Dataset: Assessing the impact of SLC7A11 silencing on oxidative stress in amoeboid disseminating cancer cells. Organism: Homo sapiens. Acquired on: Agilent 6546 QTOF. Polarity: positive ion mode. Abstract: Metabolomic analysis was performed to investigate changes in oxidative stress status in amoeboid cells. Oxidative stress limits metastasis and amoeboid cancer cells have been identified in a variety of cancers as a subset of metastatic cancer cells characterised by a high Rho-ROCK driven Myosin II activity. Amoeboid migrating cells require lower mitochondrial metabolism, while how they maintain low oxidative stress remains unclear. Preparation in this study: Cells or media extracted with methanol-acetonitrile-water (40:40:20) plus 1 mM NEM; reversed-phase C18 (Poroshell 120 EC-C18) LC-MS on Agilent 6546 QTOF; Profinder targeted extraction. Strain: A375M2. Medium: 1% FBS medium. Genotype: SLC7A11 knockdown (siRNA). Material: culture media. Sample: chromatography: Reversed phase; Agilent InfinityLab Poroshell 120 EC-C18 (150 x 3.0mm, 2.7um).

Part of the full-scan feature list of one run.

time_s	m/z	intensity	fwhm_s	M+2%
402	661.994	2.7e4	24	8
402	150.054	2.2e4	4	-
402	779.125	1.9e4	16	-
402	250.102	1.1e4	22	-
402	129.065	5.5e3	21	-
403	587.199	2.9e4	17	9
403	286.174	2.5e4	10	-
403	139.085	1.4e4	17	-
403	741.182	6.7e3	7	-
403	278.081	6.4e3	27	-
403	890.245	6.4e3	13	-
403	971.055	6.1e3	14	-
403	113.022	5.7e3	19	-
404	254.112	3.4e4	19	-
404	210.103	2.8e4	13	-
404	182.043	2.8e4	18	-
404	470.055	2.0e4	21	30
404	167.080	2.0e4	13	-
404	763.160	1.4e4	12	-
404	102.054	1.4e4	21	-
404	795.093	1.3e4	16	-
404	266.079	1.2e4	24	-
404	955.088	1.0e4	14	-
404	1050.235	8.3e3	9	38
404	244.127	8.3e3	14	-
404	543.236	8.1e3	8	-
404	567.207	8.0e3	9	-
404	836.321	6.7e3	7	-
404	880.294	6.3e3	11	-
404	502.003	6.2e3	14	-
404	977.069	6.0e3	20	-
405	852.298	3.0e4	8	13
405	136.038	1.7e4	20	-
405	108.043	1.5e4	14	-
405	933.108	1.3e4	11	-
405	472.044	1.1e4	19	-
405	1066.208	9.7e3	9	-
405	874.275	9.3e3	10	-
405	138.054	6.9e3	18	-
405	780.126	6.1e3	18	-
406	229.153	4.1e4	10	-
406	123.067	1.8e4	5	-
406	603.166	1.7e4	14	-
406	249.053	1.6e4	24	-
406	107.072	1.3e4	5	-
406	137.046	1.2e4	4	-
406	105.044	1.1e4	5	-
406	122.059	1.0e4	6	-
406	741.170	9.0e3	5	61
406	785.143	8.7e3	22	-
406	153.081	8.4e3	4	-
406	101.070	7.8e3	22	-
406	597.155	6.3e3	8	-
406	1072.222	5.8e3	11	-
406	135.054	5.6e3	13	-
407	231.096	3.6e4	8	-
407	213.085	1.7e4	10	-
407	157.096	1.4e4	8	-
407	540.158	1.2e4	8	-
407	253.078	1.1e4	9	-
407	112.038	9.4e3	19	-
407	445.005	7.6e3	10	-
407	143.088	6.7e3	18	-
407	153.040	6.6e3	4	-
407	200.091	5.9e3	20	-
407	114.054	5.6e3	15	-
408	314.180	3.0e4	48	-
408	111.054	1.5e4	12	-
408	202.179	9.7e3	6	-
408	574.217	8.3e3	9	-
408	304.184	7.4e3	5	-
408	552.237	6.7e3	7	-
408	118.085	5.7e3	27	-
409	241.153	3.1e4	13	-
409	204.133	2.8e4	5	-
409	164.081	2.6e4	10	-
409	108.055	1.6e4	11	-
409	139.049	1.2e4	10	-
409	138.102	7.8e3	9	-
409	766.144	6.7e3	8	-
409	107.059	6.1e3	13	-
409	284.130	6.0e3	9	-
410	112.086	1.3e4	8	-
410	263.112	1.0e4	12	-
410	593.260	9.8e3	5	-
410	207.122	9.4e3	10	-
410	590.184	8.7e3	8	-
410	498.108	7.2e3	4	-
410	609.226	6.9e3	4	-
411	599.322	3.0e4	4	-
411	258.143	2.7e4	5	-
411	256.175	2.4e4	6	-
411	158.091	2.1e4	6	-
411	495.032	1.7e4	6	-
411	175.117	1.7e4	6	-
411	174.110	1.4e4	6	-
411	142.085	1.2e4	6	-
411	514.074	1.2e4	5	-
411	116.070	1.0e4	6	-
411	344.128	1.0e4	5	-
411	254.159	7.9e3	5	-
411	169.132	7.6e3	5	-
411	304.136	7.0e3	4	-
411	517.013	6.8e3	5	-
411	114.101	6.2e3	6	-
411	596.198	5.6e3	8	-
412	325.086	2.1e4	6	-
412	213.122	1.0e4	7	-
412	450.163	9.9e3	5	-
412	224.101	8.7e3	5	-
412	463.143	6.0e3	9	-
413	768.346	7.2e3	4	-
414	220.933	3.9e4	8	-
414	412.861	2.3e4	7	-
414	499.085	2.0e4	6	-
414	176.064	1.8e4	6	-
414	330.033	1.4e4	10	-
414	202.923	1.3e4	7	-
414	352.015	9.9e3	7	-
414	454.215	8.7e3	9	-
414	456.825	8.1e3	7	-
414	319.075	8.0e3	9	-
414	440.859	7.9e3	8	-
414	383.958	7.8e3	7	-
414	200.074	7.7e3	27	-
414	610.805	7.6e3	5	-
414	389.974	7.6e3	5	-
414	543.954	6.7e3	6	-
414	515.051	6.0e3	7	-
414	632.786	6.0e3	6	-
414	361.982	5.9e3	7	-
414	521.067	5.7e3	4	-
414	438.240	5.5e3	5	-
415	154.083	2.6e4	5	-
415	267.143	2.5e4	6	-
415	367.992	2.4e4	6	-
415	216.053	2.3e4	12	-
415	285.164	2.2e4	7	25
415	416.257	1.8e4	6	-
415	242.915	1.6e4	7	-
415	170.048	1.6e4	10	-
415	477.104	1.3e4	7	-
415	434.842	1.3e4	7	-
415	418.877	1.0e4	7	-
415	463.115	8.3e3	7	-
415	153.021	7.7e3	9	-
415	308.064	7.7e3	7	-
415	426.152	7.1e3	5	-
415	588.823	6.3e3	8	-
415	295.064	6.1e3	4	-
416	239.101	2.3e4	7	-
416	285.103	2.1e4	6	-
416	374.913	7.8e3	11	-
417	204.061	3.1e4	4	-
417	112.049	2.7e4	5	-
417	482.214	1.8e4	5	-
417	290.121	1.1e4	6	-
417	316.134	9.3e3	9	-
417	137.045	7.7e3	7	-
417	466.236	7.2e3	5	-
417	339.103	6.6e3	5	-
417	623.948	6.5e3	8	-
418	105.044	3.9e4	5	-
418	118.064	3.5e4	5	-
418	103.053	3.0e4	5	-
418	137.059	2.9e4	5	-
418	351.120	2.8e4	5	-
418	395.989	2.3e4	6	-
418	117.056	1.2e4	5	-
418	260.195	1.0e4	5	-
418	585.096	9.0e3	5	-
418	302.121	8.3e3	7	-
418	288.106	8.0e3	7	-
418	426.004	8.0e3	6	-
418	226.043	7.8e3	5	-
418	607.981	7.7e3	7	-
418	401.099	7.2e3	4	-
418	220.026	7.1e3	5	-
418	417.971	6.9e3	5	-
418	432.021	6.3e3	8	-
418	491.140	5.7e3	5	-
418	495.119	5.6e3	5	-
419	404.024	2.9e4	7	-
419	410.039	2.7e4	7	17
419	427.179	2.3e4	6	-
419	449.161	1.9e4	7	-
419	120.010	1.7e4	6	-
419	586.000	1.5e4	7	-
419	256.164	1.4e4	7	-
419	535.117	1.2e4	8	-
419	775.107	1.2e4	6	-
419	113.070	1.2e4	6	-
419	108.080	9.6e3	4	-
419	564.009	7.9e3	6	-
419	277.145	7.6e3	12	-
419	951.068	7.4e3	5	-
419	306.116	7.4e3	6	-
419	230.137	6.9e3	20	-
419	761.962	6.5e3	8	-
419	791.073	6.4e3	4	-
